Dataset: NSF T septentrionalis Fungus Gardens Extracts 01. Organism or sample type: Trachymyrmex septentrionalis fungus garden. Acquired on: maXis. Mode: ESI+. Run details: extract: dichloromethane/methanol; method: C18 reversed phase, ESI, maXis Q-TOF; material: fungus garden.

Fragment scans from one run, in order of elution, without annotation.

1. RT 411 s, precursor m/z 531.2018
|Mass|RA|
|:-:|:-:|
|531.2026|100|
|495.2248|63|
|413.1501|21|
|285.1021|18|
|303.1143|10|
|451.3364|9|
|496.2257|6|
|497.2303|6|
|286.0985|6|
|267.0881|4|
|495.3212|4|
|235.1694|3|
|414.1523|3|
|211.1385|3|
|273.0115|3|
|184.0490|3|
|499.2115|3|
|256.1198|3|
|515.3708|3|
|267.1120|3|
|477.2239|3|
|321.1227|3|
|515.4776|3|
|233.1877|3|
|459.8193|3|
|212.1349|2|
|196.0908|2|
|229.1452|2|
|262.1389|2|
|209.1207|2|
|285.2618|2|
|414.0885|2|
|400.1631|2|
|378.2223|2|
|386.2010|2|
|280.1561|2|

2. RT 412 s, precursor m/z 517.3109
|Mass|RA|
|:-:|:-:|
|211.1331|100|
|229.1442|57|
|339.1746|30|
|439.2799|24|
|321.1709|21|
|230.1445|19|
|330.1980|19|
|331.0704|18|
|391.2350|16|
|231.1448|15|
|457.2776|15|
|321.2627|15|
|340.2047|15|
|293.2104|15|
|397.1684|15|
|482.2741|13|
|479.2623|13|
|515.2289|12|
|503.2262|11|
|476.2158|11|
|292.1223|11|
|483.1695|11|
|341.1786|11|
|421.2712|11|
|436.1776|11|
|419.1793|10|
|447.3136|10|
|345.1792|9|
|349.0798|9|
|399.1035|9|
|453.9520|8|
|455.1424|8|
|436.0967|7|
|395.2810|5|

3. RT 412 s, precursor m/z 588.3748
|Mass|RA|
|:-:|:-:|
|531.2030|100|
|533.2018|37|
|532.2032|32|
|495.2274|19|
|534.1972|15|
|303.1088|8|
|229.1410|7|
|479.2641|6|
|244.2004|6|
|496.2236|5|
|268.1971|5|
|531.4183|5|
|497.2207|5|
|394.1423|4|
|535.2392|4|
|535.1989|4|
|586.5073|4|
|347.1262|4|
|313.1245|3|
|242.1735|3|
|362.0615|3|
|227.1458|3|
|437.0463|3|
|513.2621|3|
|527.1934|3|
|291.0803|3|
|361.1587|3|
|385.1797|3|
|506.1958|3|
|371.3345|3|
|465.1600|3|
|286.2198|3|
|434.2019|3|
|552.2081|3|
|518.1094|3|
|254.1482|3|

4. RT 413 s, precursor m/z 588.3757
|Mass|RA|
|:-:|:-:|
|531.2013|100|
|533.2020|35|
|532.2064|29|
|495.2265|15|
|534.2076|12|
|286.1967|11|
|479.2546|10|
|586.2445|8|
|284.1852|8|
|496.2415|6|
|413.1578|6|
|379.0200|6|
|285.1834|6|
|517.2078|6|
|535.2006|6|
|285.1047|6|
|244.9793|5|
|330.9963|5|
|484.2589|5|
|308.9532|5|
|326.2034|5|
|185.0103|5|
|229.1498|5|
|531.4122|4|
|567.4567|4|
|178.0761|4|
|198.1836|4|
|586.4579|4|
|457.2822|4|
|256.1868|4|
|383.1643|4|
|531.2669|3|
|242.1707|3|
|561.1111|3|
|437.1952|3|
|497.2265|3|

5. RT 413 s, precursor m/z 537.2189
|Mass|RA|
|:-:|:-:|
|479.2609|100|
|480.2646|44|
|534.4146|9|
|385.1942|8|
|482.2744|7|
|325.9298|7|
|454.9585|6|
|268.2065|6|
|179.0880|6|
|214.1103|6|
|316.1698|6|
|216.0668|6|
|224.1685|5|
|367.1405|5|
|204.0836|5|
|324.2338|5|
|173.0294|5|
|307.0804|5|
|335.1196|5|
|451.3232|5|
|532.2059|4|
|451.1915|4|
|367.1730|4|
|537.2114|4|
|221.0588|4|
|415.1531|4|
|306.2599|4|
|344.2334|4|
|262.1803|4|
|333.1695|4|
|298.1336|3|
|456.2879|3|
|529.3443|3|
|270.8024|3|
|498.2167|3|
|239.1404|3|

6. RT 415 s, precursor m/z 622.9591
|Mass|RA|
|:-:|:-:|
|322.9731|100|
|321.1840|61|
|621.3742|24|
|323.9861|21|
|565.3364|17|
|322.1857|16|
|320.1827|16|
|324.9626|13|
|320.2497|11|
|340.9904|11|
|362.9865|11|
|435.1196|10|
|317.1538|10|
|460.0841|9|
|324.1862|9|
|267.0904|8|
|365.1443|8|
|621.2434|8|
|307.2558|8|
|215.1484|8|
|566.3531|8|
|319.2251|7|
|604.3527|7|
|478.7366|7|
|461.3267|7|
|272.9315|7|
|591.3842|7|
|355.1292|6|
|368.1470|6|
|576.0657|6|
|343.2505|6|
|307.9417|6|
|321.2328|6|
|322.1095|6|
|619.2546|6|
|324.2296|5|

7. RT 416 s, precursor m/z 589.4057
|Mass|RA|
|:-:|:-:|
|268.1920|100|
|286.1982|75|
|240.1982|38|
|362.2595|28|
|531.1982|20|
|304.2172|18|
|296.2221|18|
|532.2064|17|
|309.2151|16|
|181.1599|15|
|374.1655|15|
|207.0876|14|
|189.1346|14|
|247.1819|14|
|335.1299|13|
|241.1975|12|
|565.1144|12|
|273.0862|12|
|483.0394|12|
|396.6639|12|
|310.2867|12|
|512.9489|12|
|411.0140|12|
|287.2031|11|
|308.1384|11|
|471.2151|11|
|410.9532|11|
|377.2719|11|
|533.2115|11|
|398.2464|10|
|454.1306|10|
|258.2176|10|
|467.3643|10|
|366.2325|10|
|545.3134|10|
|277.0667|10|

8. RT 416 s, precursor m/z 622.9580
|Mass|RA|
|:-:|:-:|
|321.1848|100|
|322.1819|81|
|621.3708|71|
|324.9722|64|
|322.9703|60|
|320.1868|59|
|291.2245|47|
|335.2491|43|
|324.1761|39|
|301.1855|39|
|447.2224|37|
|211.1389|35|
|353.1953|34|
|381.3474|33|
|489.3509|32|
|294.1208|31|
|243.1302|31|
|264.1570|30|
|324.2512|30|
|324.2226|29|
|568.0963|28|
|185.0896|28|
|377.2107|28|
|549.0982|28|
|225.1452|27|
|348.2140|26|
|307.2642|26|
|323.1906|26|
|428.0259|26|
|615.1738|26|
|340.2193|26|
|319.1319|25|
|576.2911|24|
|278.2236|24|
|288.8042|24|
|534.3033|23|

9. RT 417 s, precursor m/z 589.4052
|Mass|RA|
|:-:|:-:|
|286.2012|100|
|268.1908|87|
|531.1977|30|
|304.2095|27|
|287.2133|26|
|258.2043|21|
|241.2005|15|
|256.9483|15|
|240.1956|13|
|222.1854|12|
|238.1809|11|
|277.1379|11|
|355.7021|11|
|412.6853|11|
|557.3018|11|
|332.2437|10|
|358.1395|10|
|335.1317|10|
|222.2142|10|
|289.0296|10|
|508.1900|10|
|292.9996|9|
|237.0757|9|
|325.6974|9|
|182.1623|9|
|447.3932|9|
|349.7775|9|
|362.0012|9|
|429.2074|9|
|338.0473|8|
|479.1768|8|
|422.1679|8|
|276.1759|8|
|359.2168|8|
|308.2641|8|
|448.2773|8|

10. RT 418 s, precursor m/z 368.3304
|Mass|RA|
|:-:|:-:|
|368.3267|100|
|185.1311|33|
|269.2262|21|
|199.1305|15|
|267.1963|15|
|327.1644|14|
|277.0927|14|
|286.2565|14|
|189.1628|13|
|214.1808|13|
|255.1588|13|
|324.3165|13|
|255.0864|12|
|352.2978|11|
|366.3246|11|
|287.2565|11|
|352.1903|11|
|343.1712|11|
|270.2484|10|
|207.2110|10|
|290.1730|10|
|349.1487|10|
|271.1074|9|
|188.1483|9|
|161.1357|8|
|330.3146|8|
|308.1188|8|
|240.2642|7|
|284.2967|7|
|206.9868|7|
|349.2680|7|

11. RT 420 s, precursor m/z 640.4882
|Mass|RA|
|:-:|:-:|
|350.2662|100|
|383.3282|99|
|395.3228|94|
|640.4805|47|
|470.3570|31|
|254.1037|30|
|351.2653|25|
|381.3062|24|
|396.3347|24|
|365.1320|23|
|378.2993|19|
|404.2898|18|
|385.2368|18|
|258.1718|17|
|196.0978|17|
|384.3408|17|
|624.4901|16|
|349.3429|16|
|337.0738|15|
|227.0354|15|
|364.2673|15|
|363.2575|15|
|196.1281|14|
|355.0049|14|
|581.3715|14|
|528.2889|14|
|283.2404|14|
|387.2527|13|
|232.1182|13|
|255.2241|13|
|349.3157|13|
|329.2496|13|
|341.1513|13|
|597.3483|12|
|214.0624|12|
|240.1599|12|

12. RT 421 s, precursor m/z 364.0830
|Mass|RA|
|:-:|:-:|
|364.0806|100|
|260.0176|28|
|286.0387|22|
|197.0909|21|
|183.0827|17|
|228.9748|15|
|302.1272|12|
|197.0409|11|
|270.0403|9|
|285.1684|9|
|248.0860|8|
|216.0815|8|
|247.1064|7|
|362.2994|7|
|362.1829|7|
|303.0817|7|
|346.3506|6|
|285.0495|6|
|181.0996|6|
|324.2273|6|
|257.2198|5|
|242.0084|3|

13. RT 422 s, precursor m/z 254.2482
|Mass|RA|
|:-:|:-:|
|172.1676|100|
|254.2460|79|
|173.1722|17|
|233.9357|16|
|239.0752|12|
|199.0668|8|
|185.1389|6|
|172.8302|5|
|200.9624|4|

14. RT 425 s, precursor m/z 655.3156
|Mass|RA|
|:-:|:-:|
|599.2553|100|
|543.1937|87|
|369.1851|48|
|655.3101|29|
|544.1961|28|
|381.3098|25|
|255.2302|25|
|181.0266|23|
|382.3082|20|
|313.1264|20|
|429.7116|19|
|600.2456|19|
|369.3026|19|
|487.1614|19|
|652.4088|18|
|266.1730|18|
|370.1918|17|
|269.2233|17|
|593.3363|17|
|169.0671|17|
|380.2367|17|
|488.1292|16|
|451.4941|15|
|334.1733|14|
|377.1489|14|
|653.1282|14|
|217.1044|14|
|599.1884|14|
|246.0362|13|
|387.1942|13|
|340.1752|13|
|370.3102|13|
|249.0886|13|
|406.1923|13|
|255.2692|12|
|435.9471|12|

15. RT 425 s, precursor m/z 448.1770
|Mass|RA|
|:-:|:-:|
|404.1837|100|
|229.0803|17|
|369.1223|16|
|212.0519|15|
|283.0698|15|
|419.1720|15|
|283.1078|15|
|232.0532|14|
|233.1075|14|
|348.2344|14|
|429.4305|14|
|210.0560|13|
|292.0324|13|
|433.3228|13|
|448.1736|12|
|390.2430|11|
|405.1950|11|
|209.0560|11|
|378.2499|11|
|317.9174|10|
|368.1353|10|
|235.9652|10|
|337.2032|9|
|437.1363|9|
|239.0859|9|
|405.2316|9|
|367.0828|8|
|428.4235|8|
|382.3081|7|
|393.1871|7|
|207.0492|6|
|363.0183|6|
|296.0800|5|
|391.0457|5|

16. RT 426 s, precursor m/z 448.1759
|Mass|RA|
|:-:|:-:|
|404.1877|100|
|448.1765|23|
|187.0493|14|
|270.0699|13|
|319.2029|12|
|308.3067|12|
|232.1309|12|
|370.3059|12|
|284.0287|11|
|445.2718|11|
|377.0352|10|
|406.1629|10|
|282.1664|10|
|333.8529|10|
|419.1483|9|
|371.1643|9|
|199.0888|9|
|258.0658|8|
|374.1624|8|
|347.1023|8|
|408.1627|8|
|232.0461|8|
|406.2010|7|
|303.0021|7|
|405.1800|7|
|317.1875|7|
|404.2407|6|
|281.2184|6|
|403.0397|6|
|292.1254|5|
|410.3269|5|
|348.2491|5|
|446.2743|5|
|404.3736|4|

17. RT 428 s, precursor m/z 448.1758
|Mass|RA|
|:-:|:-:|
|404.1843|100|
|448.1750|31|
|405.1847|14|
|429.4183|5|
|428.4361|5|
|252.0896|5|
|233.2308|5|
|232.0400|4|
|246.0170|4|
|380.2148|4|
|245.1324|3|
|359.1616|3|
|415.1320|3|
|406.1736|3|
|233.1501|3|
|385.2029|3|
|234.0348|3|
|333.0201|3|
|250.0744|3|
|333.2295|3|
|234.0630|3|
|446.3691|3|
|363.9265|3|
|237.0749|2|
|205.1742|2|
|392.3321|2|
|265.0749|2|
|199.0921|2|
|346.1044|2|
|228.0622|2|
|405.2238|2|
|254.8345|2|
|391.2512|2|
|445.3207|2|
|235.1434|1|
|403.9581|1|

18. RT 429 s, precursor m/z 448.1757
|Mass|RA|
|:-:|:-:|
|404.1848|100|
|448.1752|27|
|405.1856|25|
|232.0352|5|
|406.1753|5|
|321.0923|5|
|171.0683|5|
|404.2601|5|
|428.4352|5|
|185.0424|3|
|200.0529|3|
|357.2917|3|
|333.1290|3|
|429.2598|3|
|237.2196|3|
|359.1272|3|
|297.1460|3|
|247.2042|3|
|415.1634|2|
|225.1116|2|
|250.0573|2|
|288.9969|2|
|346.1938|2|
|230.9926|2|
|373.1575|2|
|349.2491|2|
|446.2593|2|
|199.0912|2|
|259.0552|2|
|387.1259|2|
|199.1501|2|
|202.1228|2|
|210.0550|2|
|273.0317|2|
|429.4281|2|
|248.9951|2|

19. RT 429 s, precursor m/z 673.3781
|Mass|RA|
|:-:|:-:|
|255.1575|100|
|401.2158|96|
|217.1046|79|
|173.0816|76|
|211.1313|72|
|673.3842|52|
|229.1423|45|
|445.2383|45|
|345.1528|43|
|402.2221|26|
|446.2447|23|
|448.1760|19|
|273.1679|19|
|483.2985|18|
|573.2860|18|
|484.2860|18|
|357.1898|18|
|346.1615|15|
|256.1627|14|
|365.1895|13|
|575.4035|12|
|174.0853|11|
|427.2334|11|
|392.2518|11|
|392.2741|10|
|375.3885|9|
|274.1701|9|
|393.0852|9|
|486.1764|9|
|438.1604|9|
|394.9672|9|
|407.0502|8|
|630.3434|8|
|574.2829|8|
|327.1605|8|
|421.8823|8|

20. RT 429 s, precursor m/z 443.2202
|Mass|RA|
|:-:|:-:|
|382.2043|100|
|210.0566|71|
|331.1285|58|
|228.0703|41|
|272.0579|32|
|254.1780|23|
|441.3789|19|
|384.1996|19|
|275.0667|18|
|212.0577|17|
|383.2087|15|
|184.0407|12|
|230.1937|11|
|231.0833|11|
|321.0342|10|
|284.2914|10|
|184.0959|10|
|256.0245|9|
|383.3392|9|
|185.0548|9|
|348.3592|9|
|256.1751|8|
|209.9867|8|
|211.0582|8|
|273.0596|8|
|262.0742|8|
|383.2481|8|
|380.3496|8|
|361.0761|7|
|175.0194|7|
|326.1338|7|
|302.2229|7|
|255.1712|6|
|198.0580|6|
|317.1923|6|
|360.2272|6|

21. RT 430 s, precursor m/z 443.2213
|Mass|RA|
|:-:|:-:|
|382.2041|100|
|210.0574|64|
|272.0567|64|
|331.1306|50|
|441.3755|34|
|228.0764|33|
|184.0412|32|
|275.0788|22|
|198.0603|19|
|298.1070|17|
|384.2061|16|
|211.0462|15|
|229.0537|14|
|233.1208|14|
|175.1177|14|
|399.1825|14|
|375.2046|13|
|206.1536|13|
|290.0611|13|
|308.3055|13|
|360.0971|13|
|397.3904|12|
|212.0599|11|
|428.4185|11|
|226.1246|11|
|382.3398|11|
|337.2187|10|
|380.3902|10|
|230.0604|10|
|207.0951|10|
|260.1654|10|
|383.2043|10|
|256.0626|9|
|356.2206|9|
|387.0801|9|
|441.3368|9|

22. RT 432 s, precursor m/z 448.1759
|Mass|RA|
|:-:|:-:|
|448.1761|100|
|404.1863|74|
|405.1916|14|
|406.1810|5|
|232.0374|4|
|327.2331|3|
|404.2804|2|
|185.1378|2|
|319.0598|2|
|364.0707|2|
|311.0977|2|
|227.0396|2|
|365.2028|1|
|399.3075|1|
|404.3126|1|
|362.0657|1|
|445.2024|1|
|359.1285|1|
|197.1346|1|
|254.0175|1|
|218.0936|1|
|367.2169|1|
|275.0559|1|
|299.1069|1|
|411.2019|1|
|385.3103|1|
|253.1538|1|
|290.0674|1|
|282.0295|1|
|430.3610|1|
|217.1203|1|
|255.2090|1|
|428.2010|1|
|357.1704|1|
|344.7261|1|
|386.3660|1|

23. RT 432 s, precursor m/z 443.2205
|Mass|RA|
|:-:|:-:|
|272.0595|100|
|382.2038|69|
|228.0668|50|
|210.0568|47|
|273.0583|28|
|383.2120|24|
|211.0601|24|
|184.0452|23|
|254.1711|18|
|229.0710|18|
|264.0171|14|
|357.1813|11|
|212.0572|10|
|251.1847|9|
|393.1939|8|
|231.1414|7|
|428.4306|7|
|404.1786|6|
|309.1180|6|
|198.0528|6|
|185.0485|6|
|255.0029|6|
|403.3293|6|
|341.1435|6|
|165.0752|6|
|270.0791|6|
|420.1483|6|
|359.2480|6|
|274.0504|5|
|210.1098|5|
|331.1385|5|
|199.0592|5|
|368.8108|5|
|184.1041|5|
|255.1774|5|
|228.1171|5|

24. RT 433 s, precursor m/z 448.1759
|Mass|RA|
|:-:|:-:|
|448.1767|100|
|404.1847|82|
|405.1906|19|
|173.1316|7|
|232.0398|7|
|406.1943|6|
|185.1320|3|
|428.4187|2|
|407.1795|2|
|255.2207|2|
|210.0547|1|
|179.0133|1|
|163.0082|1|
|186.1371|1|
|327.2262|1|
|349.1766|1|
|312.1469|1|
|197.0959|1|
|191.1403|1|
|251.1786|1|
|274.0529|1|
|238.0776|1|
|233.0445|1|
|300.0822|1|
|330.1945|1|
|349.0721|1|
|237.1415|1|
|250.0508|1|
|280.1244|1|
|384.1028|1|
|265.1447|1|

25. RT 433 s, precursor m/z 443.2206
|Mass|RA|
|:-:|:-:|
|272.0576|100|
|210.0576|91|
|382.2046|54|
|228.0681|47|
|441.2594|27|
|383.2075|23|
|184.0428|17|
|254.1720|17|
|273.0585|12|
|211.0579|11|
|274.0588|8|
|229.0731|8|
|255.1757|8|
|196.1744|7|
|358.1841|7|
|411.2076|7|
|169.0980|7|
|173.1165|7|
|331.1310|6|
|218.0543|6|
|428.4117|6|
|299.1117|5|
|206.1171|5|
|230.1325|5|
|290.0666|5|
|334.1213|4|
|404.1855|4|
|253.1210|4|
|376.2884|4|
|185.0441|4|
|256.0574|4|
|279.1282|4|
|236.1217|4|
|301.2202|4|
|360.1178|4|
|293.0908|4|

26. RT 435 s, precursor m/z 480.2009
|Mass|RA|
|:-:|:-:|
|404.1842|100|
|228.0648|28|
|313.1786|14|
|382.1999|14|
|405.1852|13|
|210.0579|9|
|364.1249|8|
|297.1198|7|
|312.1271|7|
|375.1849|6|
|234.0359|6|
|480.2032|6|
|243.0813|6|
|400.2083|6|
|340.1714|6|
|174.1380|6|
|306.0823|5|
|478.2521|5|
|357.1710|5|
|379.1683|5|
|459.4550|5|
|410.2729|5|
|351.1425|5|
|443.3518|4|
|394.1947|4|
|362.2596|3|
|419.2795|3|
|198.0567|3|
|323.1162|3|
|478.3167|3|
|350.1809|3|
|365.2229|2|
|449.7451|2|
|331.8348|2|
|315.1223|2|
|429.0205|2|

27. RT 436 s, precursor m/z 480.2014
|Mass|RA|
|:-:|:-:|
|404.1911|100|
|382.2030|26|
|184.0412|25|
|210.0566|24|
|384.2047|19|
|375.1788|17|
|228.0672|16|
|357.1714|15|
|383.2108|13|
|298.1194|12|
|340.9997|10|
|478.4366|10|
|417.1685|9|
|292.1952|9|
|463.1288|9|
|416.1640|8|
|307.2362|8|
|461.1226|8|
|463.3676|8|
|277.0591|7|
|229.0667|7|
|431.2972|7|
|364.2516|7|
|406.1972|7|
|288.1891|7|
|329.1511|7|
|232.0383|6|
|436.2730|6|
|264.1590|6|
|309.1267|6|
|382.8307|6|
|399.1047|6|
|401.7623|6|
|335.1561|6|
|365.1061|5|
|478.2411|5|

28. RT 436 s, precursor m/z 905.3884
|Mass|RA|
|:-:|:-:|
|480.2012|100|
|448.1741|85|
|404.1886|73|
|449.1768|30|
|481.2039|26|
|405.1890|25|
|382.2099|11|
|482.2065|9|
|406.1902|6|
|326.3004|5|
|579.8189|4|
|431.7092|4|
|370.2369|4|
|721.4752|4|
|505.7429|4|
|575.5038|4|
|383.2100|4|
|787.3127|4|
|832.3828|4|
|407.1954|3|
|448.3359|3|
|450.1707|3|
|348.2616|3|
|583.1071|3|
|296.1501|3|
|325.2845|3|
|339.2955|3|
|373.2336|3|
|482.3029|3|
|257.0979|3|
|208.1242|3|
|607.2282|3|
|505.2495|3|
|550.2038|3|
|671.7206|3|
|318.0067|3|

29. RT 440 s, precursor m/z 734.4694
|Mass|RA|
|:-:|:-:|
|211.1348|100|
|229.1423|80|
|339.1836|42|
|457.2773|35|
|230.1544|34|
|563.5011|32|
|591.5360|31|
|592.5336|29|
|439.2669|26|
|329.2350|19|
|484.2271|18|
|264.9156|16|
|212.1371|16|
|564.4972|15|
|565.4944|15|
|244.1654|14|
|353.1922|14|
|341.1670|14|
|646.0595|13|
|624.8672|13|
|567.3060|13|
|731.3958|13|
|732.4833|13|
|396.2361|13|
|529.2754|13|
|241.1534|12|
|706.1736|12|
|358.2031|12|
|407.1658|12|
|263.2435|12|
|687.1593|12|
|183.1343|11|
|245.9855|11|
|340.1739|11|
|464.2193|11|
|359.2220|11|

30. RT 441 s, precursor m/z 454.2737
|Mass|RA|
|:-:|:-:|
|239.1428|100|
|397.2083|27|
|240.1536|27|
|410.3226|17|
|240.0788|15|
|210.0632|14|
|281.1531|12|
|201.1296|12|
|316.2148|12|
|342.2108|12|
|329.1546|11|
|253.0730|11|
|288.2192|11|
|407.2827|11|
|209.9849|10|
|245.0733|10|
|244.0853|10|
|315.1252|9|
|247.1093|9|
|437.3219|9|
|393.1930|8|
|400.9777|8|
|313.1795|7|
|271.0851|7|
|391.2132|7|
|447.2914|7|
|372.3091|7|
|452.2809|6|
|239.9925|5|
|390.9642|4|

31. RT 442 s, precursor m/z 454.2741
|Mass|RA|
|:-:|:-:|
|239.1427|100|
|240.1496|15|
|281.1548|12|
|200.0974|9|
|191.1388|8|
|255.1462|8|
|323.1909|8|
|382.1830|8|
|201.0873|8|
|322.1487|7|
|225.1038|7|
|230.0415|7|
|396.2100|7|
|327.2235|7|
|404.1908|6|
|242.0444|6|
|281.1276|6|
|240.7395|6|
|269.1883|6|
|434.2248|5|
|252.0717|5|
|337.0331|5|
|362.2340|5|
|271.1302|5|
|343.1924|5|
|281.1880|5|
|378.2222|5|
|451.3260|5|
|439.1514|5|
|268.9058|5|
|339.2806|5|
|375.0952|4|
|398.2456|3|
|299.1613|3|
|253.1632|3|
|424.3842|2|

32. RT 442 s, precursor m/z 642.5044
|Mass|RA|
|:-:|:-:|
|397.3431|100|
|385.3414|80|
|642.5035|45|
|351.3337|40|
|258.1694|26|
|386.3490|23|
|472.3701|23|
|567.1894|19|
|624.4906|19|
|283.2593|18|
|398.3351|18|
|354.3076|17|
|367.3328|17|
|404.2953|15|
|640.4771|14|
|406.2703|14|
|337.2672|13|
|639.4835|13|
|341.0847|13|
|364.0120|12|
|639.5269|12|
|279.1288|12|
|173.1064|11|
|336.2867|11|
|382.3031|10|
|234.8989|10|
|282.2774|10|
|359.1332|10|
|417.0959|10|
|549.1024|10|
|481.1767|10|
|188.1036|9|
|327.1608|9|
|234.1459|9|
|370.3126|9|
|317.2099|9|

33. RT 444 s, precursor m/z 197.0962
|Mass|RA|
|:-:|:-:|
|178.0783|100|
|179.0862|37|
|176.0643|32|
|182.0687|14|
|182.0890|8|
|177.0724|7|

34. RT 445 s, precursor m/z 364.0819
|Mass|RA|
|:-:|:-:|
|260.0201|100|
|286.0341|72|
|364.0805|70|
|236.2012|52|
|197.0983|20|
|287.0330|19|
|183.0785|16|
|244.0227|11|
|359.1289|10|
|167.0053|8|
|304.2653|7|
|173.0871|7|
|192.1782|7|
|215.1076|7|
|263.2308|7|
|283.2554|7|
|169.1040|7|
|166.9862|6|
|218.1903|6|
|304.0466|6|
|303.2347|6|
|208.2043|6|
|232.2140|6|
|332.1096|6|
|245.0953|5|
|343.4173|5|
|219.1957|5|
|359.2455|5|
|246.0723|5|
|361.2514|5|
|253.0567|4|
|167.9944|4|
|285.2202|4|
|287.1856|4|
|263.0805|4|
|237.2017|4|

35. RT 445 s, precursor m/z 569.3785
|Mass|RA|
|:-:|:-:|
|266.1761|100|
|268.1910|68|
|283.2634|66|
|238.1810|52|
|269.2006|49|
|286.2049|36|
|284.1917|29|
|394.2834|26|
|471.3281|18|
|186.1819|15|
|283.1797|14|
|556.5164|13|
|257.1063|13|
|357.2323|13|
|501.2980|13|
|178.1224|13|
|360.1571|12|
|569.3768|12|
|345.1948|12|
|364.9327|12|
|397.7775|12|
|234.1478|11|
|179.1111|11|
|446.4264|11|
|270.1341|11|
|182.1619|10|
|256.1903|10|
|313.0894|10|
|495.2807|10|
|181.1611|9|
|372.2202|9|
|263.1231|9|
|285.1839|9|
|325.1572|9|
|385.2119|9|
|426.1583|9|

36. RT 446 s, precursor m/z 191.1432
|Mass|RA|
|:-:|:-:|
|191.1409|100|
|175.1110|23|
|176.1119|9|

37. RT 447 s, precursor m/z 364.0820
|Mass|RA|
|:-:|:-:|
|236.2009|100|
|260.0215|42|
|286.0371|38|
|364.0797|31|
|218.1908|28|
|284.2598|24|
|237.2065|20|
|223.0309|20|
|183.1232|19|
|215.1849|19|
|284.2890|17|
|203.1727|17|
|219.1960|15|
|351.2320|15|
|249.9989|14|
|207.0537|14|
|197.0962|13|
|219.1716|13|
|184.0865|13|
|330.1276|12|
|191.1420|12|
|220.1927|12|
|241.1946|12|
|299.0880|12|
|199.1375|11|
|362.2027|11|
|167.9891|11|
|244.1161|11|
|296.1879|11|
|359.1318|11|
|166.9959|11|
|189.0908|10|
|227.0419|10|
|360.1422|10|
|183.0831|10|
|273.1399|10|

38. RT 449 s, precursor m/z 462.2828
|Mass|RA|
|:-:|:-:|
|462.2767|100|
|181.1239|45|
|350.1535|43|
|208.1341|42|
|418.1999|40|
|367.3030|28|
|290.1378|26|
|403.2664|23|
|226.1464|22|
|442.4367|22|
|402.2569|20|
|277.2119|17|
|459.7911|16|
|174.1220|16|
|182.1313|16|
|221.1505|16|
|418.2406|15|
|262.1805|15|
|210.1080|14|
|216.0970|14|
|244.1096|13|
|251.1596|13|
|331.1595|13|
|433.3660|13|
|366.1140|12|
|402.2954|12|
|185.0989|12|
|205.1942|12|
|232.0389|12|
|386.3078|12|
|459.4548|12|
|263.1264|12|
|229.1039|12|
|381.2652|12|
|460.2531|11|
|230.1137|11|

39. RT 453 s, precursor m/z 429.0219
|Mass|RA|
|:-:|:-:|
|262.0345|100|
|263.0378|17|
|167.9954|11|
|234.0437|6|
|264.0364|5|
|372.2531|4|
|228.0485|2|
|386.0364|2|
|235.0382|1|
|215.0564|1|
|229.0548|1|
|166.9873|1|
|375.1674|1|
|426.3770|1|
|427.3083|1|
|244.0269|1|
|179.0064|1|

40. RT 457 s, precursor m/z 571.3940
|Mass|RA|
|:-:|:-:|
|268.1889|100|
|240.1978|21|
|258.2005|16|
|269.1915|13|
|286.1958|12|
|241.1968|7|
|393.2110|6|
|353.1950|6|
|569.3840|6|
|456.2883|6|
|229.0621|5|
|263.1501|5|
|304.2123|5|
|455.3046|5|
|350.7075|5|
|189.1294|5|
|240.1669|4|
|360.2155|4|
|356.2249|4|
|273.1187|4|
|396.3986|4|
|554.3896|4|
|270.1931|4|
|373.6736|4|
|222.1825|4|
|308.1465|4|
|259.1750|4|
|268.1584|4|
|369.2302|4|
|496.1917|4|
|365.1842|4|
|536.2289|4|
|183.0388|4|
|448.1977|4|
|569.2596|4|
|173.1412|4|
